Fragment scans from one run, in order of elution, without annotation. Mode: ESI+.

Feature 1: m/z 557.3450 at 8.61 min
(170.123,515)
(238.136,535)
(259.115,1000)
(278.161,515)
(305.186,606)
(306.218,859)
(454.365,636)
(507.283,636)
(514.300,606)
(541.202,505)

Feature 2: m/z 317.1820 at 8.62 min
(145.101,373)
(145.106,791)
(147.116,302)
(147.122,236)
(163.066,255)
(173.138,221)
(243.211,190)
(271.209,983)
(272.205,187)
(299.204,1000)

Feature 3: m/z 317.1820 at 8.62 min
(93.070,277)
(109.075,260)
(119.091,306)
(125.078,353)
(159.113,243)
(197.136,266)
(201.133,309)
(227.181,254)
(271.210,1000)
(299.211,774)

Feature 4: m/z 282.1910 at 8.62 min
(175.073,181)
(185.114,174)
(210.126,220)
(211.112,432)
(212.114,1000)
(225.155,234)
(264.183,165)
(265.156,229)
(266.117,306)
(282.191,358)

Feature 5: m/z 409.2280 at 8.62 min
(109.100,721)
(122.073,1000)
(133.061,605)
(155.091,647)
(175.116,662)
(197.138,647)
(223.134,603)
(246.044,559)
(327.240,559)
(391.283,632)

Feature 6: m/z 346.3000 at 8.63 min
(88.074,119)
(118.089,60)
(122.082,41)
(189.164,33)
(288.173,41)
(298.312,1000)
(299.315,100)
(306.183,43)
(328.300,42)
(328.321,43)

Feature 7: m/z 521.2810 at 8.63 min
(211.111,1000)
(253.112,594)
(257.202,547)
(268.719,559)
(273.117,725)
(295.175,794)
(375.264,820)
(421.219,547)
(445.222,635)
(480.258,594)

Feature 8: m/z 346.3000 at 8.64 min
(88.074,39)
(93.073,42)
(118.088,120)
(122.083,46)
(135.086,39)
(222.967,41)
(290.244,37)
(298.315,1000)
(299.315,143)
(299.324,72)

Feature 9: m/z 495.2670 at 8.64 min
(125.077,643)
(238.187,572)
(263.124,515)
(285.099,515)
(315.672,758)
(383.263,986)
(414.224,1000)
(446.226,786)
(451.294,557)
(478.336,572)

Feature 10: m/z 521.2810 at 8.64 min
(163.120,886)
(211.109,449)
(264.135,481)
(293.148,823)
(303.199,570)
(323.072,481)
(329.212,797)
(353.139,1000)
(472.287,886)
(512.832,886)

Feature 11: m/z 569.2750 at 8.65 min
(343.146,261)
(456.014,333)
(525.272,211)
(529.251,222)
(532.822,217)
(537.796,261)
(540.287,478)
(540.794,1000)
(541.296,267)

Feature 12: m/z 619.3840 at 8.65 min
(149.026,704)
(233.164,908)
(263.136,871)
(384.186,1000)
(472.261,685)
(541.214,667)
(556.373,741)
(573.330,741)
(579.336,722)
(603.343,704)

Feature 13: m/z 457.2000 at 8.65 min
(105.071,218)
(160.127,159)
(189.020,134)
(245.155,542)
(273.147,461)
(277.178,285)
(305.181,1000)
(306.172,279)
(331.117,453)
(384.222,168)

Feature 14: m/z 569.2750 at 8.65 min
(89.066,370)
(121.073,312)
(125.138,298)
(488.181,603)
(497.349,429)
(511.246,501)
(540.298,1000)
(540.792,632)
(560.827,298)
(562.253,429)

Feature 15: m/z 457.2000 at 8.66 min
(105.070,145)
(131.093,165)
(245.154,588)
(269.203,257)
(273.153,589)
(277.179,342)
(287.168,158)
(305.179,1000)
(306.182,240)
(331.120,568)

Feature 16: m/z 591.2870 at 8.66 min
(97.066,526)
(140.111,500)
(155.103,436)
(315.077,449)
(363.285,564)
(381.155,1000)
(513.269,603)
(560.347,577)
(562.802,795)
(580.724,474)

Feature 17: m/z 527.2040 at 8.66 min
(95.056,965)
(221.167,772)
(430.209,737)
(467.344,930)
(469.168,807)
(481.282,1000)
(487.331,877)
(492.336,842)
(493.338,912)
(509.290,772)

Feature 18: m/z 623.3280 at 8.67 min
(175.098,83)
(304.271,94)
(323.123,1000)
(323.160,198)
(324.126,228)
(475.243,134)
(476.243,91)
(515.349,98)
(557.310,83)
(623.327,461)

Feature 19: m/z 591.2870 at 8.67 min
(235.172,345)
(324.215,394)
(342.324,498)
(412.259,586)
(546.283,385)
(556.262,466)
(562.301,1000)
(562.801,876)
(563.285,437)
(573.319,361)

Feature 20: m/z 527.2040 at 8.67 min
(122.068,610)
(174.096,719)
(175.153,610)
(301.104,1000)
(310.167,797)
(485.315,625)
(496.327,1000)
(509.193,688)
(510.293,782)
(510.315,782)

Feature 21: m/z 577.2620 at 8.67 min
(105.069,739)
(269.167,655)
(283.295,542)
(343.184,813)
(391.188,533)
(405.275,486)
(500.283,505)
(519.204,411)
(533.341,617)
(537.301,1000)

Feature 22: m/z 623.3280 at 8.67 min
(129.022,93)
(175.113,111)
(175.125,160)
(323.123,1000)
(324.126,133)
(325.140,129)
(474.744,160)
(537.363,139)
(601.826,97)
(623.324,882)

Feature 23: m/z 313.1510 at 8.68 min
(83.089,658)
(157.103,421)
(182.113,465)
(183.083,482)
(183.123,491)
(209.133,482)
(211.119,1000)
(221.099,588)
(253.135,620)
(272.199,632)

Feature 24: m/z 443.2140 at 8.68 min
(167.104,316)
(169.124,201)
(189.020,201)
(315.113,229)
(315.127,458)
(317.136,355)
(321.138,614)
(362.168,1000)
(407.298,213)
(426.211,251)

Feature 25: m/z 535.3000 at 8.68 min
(204.148,406)
(227.064,475)
(248.198,564)
(311.177,406)
(365.190,426)
(393.169,406)
(477.311,525)
(490.265,416)
(494.234,446)
(495.277,1000)

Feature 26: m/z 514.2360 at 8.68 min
(159.124,347)
(215.052,224)
(215.117,267)
(281.285,336)
(392.164,272)
(417.185,379)
(455.294,432)
(473.297,240)
(478.311,368)
(514.240,1000)

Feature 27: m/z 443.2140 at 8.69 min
(111.051,153)
(117.075,180)
(119.086,168)
(119.093,206)
(182.103,204)
(227.064,200)
(315.125,947)
(321.131,829)
(321.144,789)
(362.167,1000)

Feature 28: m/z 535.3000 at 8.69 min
(121.103,537)
(157.056,451)
(281.110,512)
(337.136,476)
(350.177,476)
(405.319,463)
(434.213,695)
(437.333,524)
(495.321,1000)
(504.251,476)

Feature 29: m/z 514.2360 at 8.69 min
(133.108,1000)
(224.145,466)
(258.132,466)
(351.148,552)
(387.259,662)
(414.246,503)
(427.298,736)
(432.259,478)
(451.342,454)
(486.264,442)

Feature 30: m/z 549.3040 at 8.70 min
(149.142,34)
(344.240,62)
(345.026,43)
(393.326,41)
(464.213,61)
(497.254,45)
(506.268,38)
(526.250,49)
(531.350,50)
(549.309,1000)

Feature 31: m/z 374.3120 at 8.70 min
(105.036,323)
(105.072,386)
(123.126,193)
(133.067,698)
(173.027,186)
(195.133,202)
(222.203,180)
(240.262,311)
(240.277,1000)
(333.202,160)

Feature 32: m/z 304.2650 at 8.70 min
(145.096,529)
(159.116,541)
(161.137,507)
(163.143,710)
(164.058,496)
(165.061,800)
(175.149,552)
(175.156,1000)
(205.179,518)
(288.109,575)

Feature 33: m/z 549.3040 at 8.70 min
(123.083,65)
(123.121,62)
(222.150,79)
(303.200,93)
(339.163,65)
(370.212,106)
(396.238,81)
(421.183,101)
(504.267,95)
(549.309,1000)

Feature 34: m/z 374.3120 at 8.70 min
(79.055,277)
(105.073,985)
(133.064,1000)
(135.117,296)
(237.141,194)
(240.269,687)
(240.282,271)
(241.283,320)
(263.165,277)
(334.167,325)

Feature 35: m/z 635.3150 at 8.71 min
(407.293,886)
(517.589,600)
(525.373,629)
(590.358,614)
(606.315,629)
(606.819,857)
(609.299,614)
(617.301,672)
(617.399,586)
(618.089,1000)

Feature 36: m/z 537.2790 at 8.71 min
(166.088,315)
(193.168,229)
(210.160,199)
(233.124,293)
(289.166,199)
(388.219,246)
(402.311,199)
(418.319,302)
(496.284,332)
(537.280,1000)

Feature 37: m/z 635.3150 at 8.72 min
(187.116,285)
(269.052,252)
(301.264,411)
(445.266,291)
(460.222,364)
(494.180,377)
(547.345,364)
(606.325,274)
(606.829,488)
(630.299,1000)

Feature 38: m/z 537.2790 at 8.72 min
(89.060,295)
(105.070,1000)
(121.065,736)
(123.124,346)
(131.082,327)
(144.087,352)
(166.093,302)
(325.058,585)
(497.289,314)
(497.313,308)

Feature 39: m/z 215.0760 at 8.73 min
(144.097,32)
(185.060,329)
(185.069,113)
(186.066,38)
(199.078,81)
(200.084,1000)
(201.091,46)

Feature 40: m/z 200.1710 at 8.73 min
(105.073,98)
(128.066,104)
(131.089,60)
(145.106,87)
(153.072,62)
(157.062,100)
(171.077,68)
(184.095,117)
(185.061,1000)
(186.061,77)

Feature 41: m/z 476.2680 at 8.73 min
(133.109,594)
(229.163,745)
(350.129,972)
(350.148,330)
(353.110,434)
(354.097,321)
(394.117,1000)
(395.065,358)
(415.299,387)
(454.270,490)

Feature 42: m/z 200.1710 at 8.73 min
(88.074,75)
(102.097,75)
(127.056,71)
(128.066,181)
(130.075,68)
(137.048,93)
(143.086,77)
(171.084,68)
(185.061,1000)
(186.063,234)

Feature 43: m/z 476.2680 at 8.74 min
(89.062,304)
(127.115,238)
(172.078,300)
(252.071,247)
(286.195,181)
(306.206,186)
(350.122,1000)
(350.139,874)
(379.336,214)
(394.123,271)

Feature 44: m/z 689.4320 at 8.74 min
(189.114,375)
(209.132,400)
(306.148,587)
(344.129,475)
(383.213,963)
(459.280,525)
(581.788,1000)
(593.294,825)
(627.381,375)
(659.393,500)

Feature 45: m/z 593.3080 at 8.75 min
(376.201,406)
(385.185,462)
(505.339,547)
(512.303,387)
(523.325,708)
(547.301,368)
(557.736,481)
(564.871,519)
(570.299,1000)
(576.289,698)

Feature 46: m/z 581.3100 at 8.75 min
(72.084,563)
(144.076,972)
(153.045,803)
(188.106,704)
(251.147,662)
(279.194,704)
(323.900,1000)
(376.283,605)
(447.212,591)
(540.786,760)

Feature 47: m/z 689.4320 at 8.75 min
(149.032,789)
(171.069,606)
(393.302,521)
(573.313,521)
(630.247,521)
(646.409,662)
(649.287,1000)
(658.843,648)
(660.882,648)
(666.094,1000)

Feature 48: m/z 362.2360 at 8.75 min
(105.041,87)
(141.098,61)
(236.064,44)
(317.262,96)
(318.238,99)
(318.249,48)
(321.184,1000)
(321.205,108)
(322.195,204)
(344.323,46)

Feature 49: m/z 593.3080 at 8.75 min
(227.181,633)
(253.181,265)
(295.186,279)
(349.189,367)
(349.201,306)
(431.082,272)
(478.107,313)
(570.789,1000)
(571.289,340)
(576.346,755)

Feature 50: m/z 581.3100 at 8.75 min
(120.089,331)
(163.123,331)
(321.685,482)
(322.117,357)
(487.329,1000)
(500.242,404)
(528.357,383)
(540.286,331)
(540.312,556)
(563.328,567)

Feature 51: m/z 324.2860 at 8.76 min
(131.006,112)
(145.068,115)
(149.103,248)
(156.987,110)
(180.089,127)
(242.247,1000)
(242.262,237)
(284.188,107)
(284.201,238)
(284.882,108)

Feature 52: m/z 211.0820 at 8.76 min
(153.073,296)
(167.084,114)
(168.098,301)
(169.102,123)
(178.078,96)
(181.062,72)
(181.071,86)
(193.105,127)
(196.090,1000)
(197.091,81)

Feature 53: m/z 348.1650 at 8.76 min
(125.064,351)
(135.086,818)
(149.099,842)
(156.081,733)
(191.144,1000)
(192.147,320)
(199.100,437)
(213.131,327)
(229.125,398)
(295.077,468)

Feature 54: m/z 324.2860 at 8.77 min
(81.077,78)
(95.057,102)
(120.043,71)
(190.102,95)
(191.143,88)
(197.136,107)
(235.143,102)
(242.251,1000)
(284.203,131)
(291.182,97)

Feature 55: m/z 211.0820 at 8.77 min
(153.069,312)
(153.077,196)
(167.087,227)
(168.095,146)
(181.065,109)
(182.076,103)
(193.102,129)
(195.077,78)
(196.089,1000)
(196.102,204)

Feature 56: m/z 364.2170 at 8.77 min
(166.086,62)
(268.197,67)
(300.234,58)
(318.241,1000)
(318.258,216)
(319.255,257)
(320.253,131)
(320.265,361)
(321.273,54)
(323.193,107)

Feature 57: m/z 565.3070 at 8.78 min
(69.035,131)
(213.086,143)
(277.108,171)
(308.263,231)
(320.227,165)
(322.183,156)
(443.268,205)
(486.287,143)
(547.456,131)
(565.302,1000)

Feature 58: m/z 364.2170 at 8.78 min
(211.167,34)
(218.201,34)
(229.051,31)
(318.248,1000)
(319.243,56)
(319.257,39)
(320.252,137)
(320.268,153)
(323.175,58)
(323.192,50)

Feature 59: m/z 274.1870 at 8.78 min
(100.074,318)
(104.077,466)
(105.075,500)
(119.050,466)
(142.092,591)
(157.100,1000)
(159.117,773)
(165.136,386)
(184.121,363)
(232.014,341)

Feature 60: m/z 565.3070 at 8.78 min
(128.091,653)
(193.121,440)
(223.026,520)
(442.827,627)
(484.248,413)
(519.289,693)
(524.322,613)
(525.244,1000)
(525.305,587)
(547.265,520)

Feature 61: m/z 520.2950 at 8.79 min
(184.075,1000)
(220.088,237)
(231.131,165)
(338.296,199)
(341.086,368)
(357.095,170)
(438.122,247)
(451.235,184)
(489.302,223)
(520.289,464)

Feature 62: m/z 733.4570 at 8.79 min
(343.133,233)
(355.249,228)
(387.182,251)
(464.206,198)
(471.372,221)
(498.367,245)
(549.383,251)
(585.294,245)
(640.555,245)
(652.319,1000)

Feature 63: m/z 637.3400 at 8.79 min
(107.090,424)
(339.211,1000)
(362.200,407)
(403.217,407)
(492.332,441)
(556.973,407)
(614.320,637)
(614.808,569)
(615.297,694)
(615.314,457)

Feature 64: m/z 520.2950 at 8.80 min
(89.066,593)
(142.082,563)
(158.125,622)
(184.079,1000)
(246.178,613)
(305.151,514)
(364.163,428)
(389.224,474)
(450.272,464)
(484.339,593)

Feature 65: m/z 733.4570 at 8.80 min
(347.172,950)
(417.311,833)
(435.136,717)
(542.207,650)
(643.015,917)
(651.297,1000)
(652.399,567)
(673.690,766)
(675.353,750)
(699.112,617)

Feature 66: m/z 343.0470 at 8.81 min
(79.058,452)
(105.063,322)
(143.079,333)
(159.043,365)
(222.090,376)
(249.307,376)
(301.176,441)
(303.182,1000)
(326.280,452)
(326.301,419)

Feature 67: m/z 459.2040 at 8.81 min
(119.088,72)
(163.118,164)
(172.133,61)
(175.119,67)
(217.121,78)
(272.145,52)
(312.826,52)
(337.115,1000)
(337.138,68)
(373.298,57)

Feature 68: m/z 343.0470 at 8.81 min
(113.096,193)
(153.058,230)
(188.148,203)
(204.156,294)
(206.055,177)
(238.105,305)
(253.157,177)
(297.189,342)
(303.178,1000)
(308.244,230)

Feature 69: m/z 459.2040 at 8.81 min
(81.070,92)
(145.101,142)
(189.024,168)
(233.172,99)
(238.266,157)
(337.111,1000)
(337.129,372)
(378.156,107)
(393.240,112)
(419.127,112)

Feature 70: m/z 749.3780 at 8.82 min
(344.831,25)
(441.267,25)
(460.248,38)
(525.186,30)
(543.213,26)
(602.430,39)
(636.330,23)
(638.270,40)
(692.353,23)
(749.388,1000)

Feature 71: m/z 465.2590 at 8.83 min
(103.115,524)
(107.095,619)
(262.032,555)
(307.139,524)
(319.237,1000)
(334.269,666)
(383.101,714)
(401.215,587)
(431.253,555)
(447.290,683)

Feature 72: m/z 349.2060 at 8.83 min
(91.057,635)
(117.075,635)
(125.043,943)
(148.085,712)
(175.037,673)
(183.117,885)
(203.053,654)
(248.138,1000)
(271.155,673)
(322.278,712)

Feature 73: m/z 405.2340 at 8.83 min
(201.163,215)
(240.117,187)
(306.052,192)
(317.232,276)
(317.254,1000)
(343.263,809)
(387.248,577)
(387.262,404)
(388.249,327)
(405.235,318)

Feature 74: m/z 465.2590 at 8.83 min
(145.102,179)
(211.122,337)
(228.054,179)
(247.133,179)
(263.202,185)
(379.322,299)
(425.223,228)
(425.349,228)
(429.270,179)
(447.319,1000)

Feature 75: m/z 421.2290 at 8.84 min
(129.076,375)
(131.070,398)
(148.091,477)
(222.198,477)
(223.143,1000)
(232.148,773)
(259.117,489)
(339.255,375)
(403.252,341)
(403.285,364)

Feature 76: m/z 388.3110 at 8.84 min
(114.093,190)
(122.068,129)
(132.099,505)
(132.106,334)
(150.117,100)
(265.037,143)
(283.263,1000)
(283.276,467)
(284.267,165)
(371.199,79)

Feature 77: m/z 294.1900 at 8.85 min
(105.073,146)
(137.091,137)
(178.027,146)
(211.094,119)
(225.106,131)
(248.059,132)
(262.081,286)
(277.089,254)
(277.107,1000)
(278.105,255)

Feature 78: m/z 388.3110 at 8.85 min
(121.101,118)
(132.101,1000)
(132.112,202)
(140.052,125)
(215.186,132)
(220.189,127)
(283.256,369)
(283.270,903)
(284.267,182)
(388.306,267)

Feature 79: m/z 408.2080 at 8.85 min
(225.071,134)
(232.096,114)
(253.065,122)
(267.122,1000)
(268.132,150)
(291.973,50)
(292.156,272)
(352.181,150)
(367.139,48)
(367.161,143)

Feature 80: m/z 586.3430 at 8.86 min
(130.053,154)
(131.079,217)
(152.047,124)
(199.174,1000)
(199.182,261)
(399.253,150)
(401.202,139)
(417.134,127)
(454.254,124)
(473.251,127)

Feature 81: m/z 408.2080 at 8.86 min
(193.054,84)
(211.057,100)
(225.069,74)
(232.098,133)
(253.070,70)
(267.121,1000)
(268.131,182)
(292.147,126)
(352.173,208)
(367.153,203)

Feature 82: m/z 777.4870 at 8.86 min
(197.093,60)
(309.092,31)
(419.173,32)
(525.105,41)
(550.242,39)
(563.912,45)
(698.391,32)
(757.067,40)
(766.392,42)
(777.497,1000)

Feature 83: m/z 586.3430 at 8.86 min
(175.135,207)
(199.170,1000)
(200.172,266)
(200.181,276)
(305.212,213)
(315.177,225)
(460.312,290)
(489.175,231)
(509.376,260)
(546.259,237)

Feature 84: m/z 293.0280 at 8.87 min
(83.093,32)
(91.055,34)
(119.092,72)
(123.121,34)
(261.073,174)
(261.085,43)
(275.099,43)
(276.099,1000)
(277.094,77)
(277.105,65)

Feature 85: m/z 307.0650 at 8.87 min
(121.104,314)
(124.993,333)
(184.882,343)
(193.133,333)
(222.054,581)
(261.191,324)
(275.131,1000)
(275.150,400)
(291.109,724)
(293.150,719)

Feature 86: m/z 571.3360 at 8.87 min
(103.040,375)
(182.122,594)
(300.165,521)
(357.711,677)
(437.722,396)
(443.318,479)
(511.253,437)
(512.258,448)
(531.223,1000)
(566.677,490)

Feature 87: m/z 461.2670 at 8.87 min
(122.111,699)
(135.049,619)
(145.111,1000)
(190.137,714)
(266.160,683)
(305.143,572)
(355.204,699)
(379.114,936)
(415.286,857)
(444.320,635)

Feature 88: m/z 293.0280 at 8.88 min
(91.051,51)
(117.075,38)
(166.121,37)
(215.149,45)
(261.070,199)
(261.083,132)
(262.080,52)
(264.186,41)
(276.099,1000)
(277.099,156)

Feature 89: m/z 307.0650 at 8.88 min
(77.043,229)
(93.077,237)
(100.046,465)
(126.062,245)
(173.107,220)
(237.253,253)
(275.128,568)
(275.143,384)
(293.132,465)
(293.147,1000)

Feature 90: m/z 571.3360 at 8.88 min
(115.100,256)
(179.136,277)
(229.160,213)
(289.192,192)
(380.279,261)
(382.206,288)
(486.337,197)
(535.308,197)
(563.353,320)
(571.334,1000)

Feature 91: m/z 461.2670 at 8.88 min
(175.092,621)
(231.149,561)
(263.139,1000)
(291.161,939)
(316.734,636)
(319.155,576)
(342.251,530)
(420.339,652)
(421.188,606)
(443.321,591)

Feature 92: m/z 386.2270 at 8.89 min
(119.089,515)
(128.040,1000)
(129.050,485)
(210.114,614)
(223.194,815)
(277.205,767)
(288.116,476)
(305.895,408)
(355.122,447)
(369.211,417)

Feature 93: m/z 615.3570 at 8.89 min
(207.148,245)
(212.124,314)
(303.141,224)
(365.374,234)
(402.131,314)
(456.236,341)
(538.279,384)
(554.363,288)
(575.818,261)
(615.359,1000)

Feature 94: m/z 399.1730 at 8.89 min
(247.182,386)
(286.237,417)
(287.084,354)
(297.132,485)
(301.185,362)
(318.220,614)
(343.151,567)
(359.223,1000)
(381.273,394)
(381.299,331)

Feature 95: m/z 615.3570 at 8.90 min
(83.089,544)
(243.175,618)
(258.222,603)
(279.181,544)
(306.198,1000)
(422.219,559)
(432.723,647)
(465.711,603)
(472.228,559)
(508.783,691)

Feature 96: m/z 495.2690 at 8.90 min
(100.117,579)
(215.047,695)
(241.112,463)
(255.073,399)
(271.249,772)
(295.254,425)
(396.298,425)
(468.995,541)
(478.169,515)
(478.274,1000)

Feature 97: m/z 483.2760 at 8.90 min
(179.115,35)
(295.167,87)
(296.178,37)
(361.138,1000)
(383.195,31)
(466.181,37)
(483.275,57)

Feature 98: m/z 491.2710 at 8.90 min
(89.063,196)
(94.076,324)
(121.073,191)
(211.113,260)
(281.096,254)
(293.168,191)
(294.243,179)
(391.303,318)
(402.209,196)
(491.268,1000)

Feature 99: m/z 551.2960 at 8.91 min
(207.161,382)
(284.216,404)
(300.030,382)
(374.092,472)
(380.240,775)
(399.294,618)
(401.146,528)
(425.165,427)
(453.301,551)
(511.387,1000)

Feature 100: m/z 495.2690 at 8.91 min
(306.171,123)
(370.181,80)
(395.247,84)
(418.301,79)
(437.173,92)
(437.196,75)
(440.189,96)
(440.689,91)
(455.300,85)
(495.274,1000)

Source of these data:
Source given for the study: cover crops
Preparation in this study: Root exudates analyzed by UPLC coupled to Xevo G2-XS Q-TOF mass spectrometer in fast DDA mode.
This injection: material: root exudate
Project: CoverCrop RootExudates LCMS/MS DDA
Tags: cover crops
Repository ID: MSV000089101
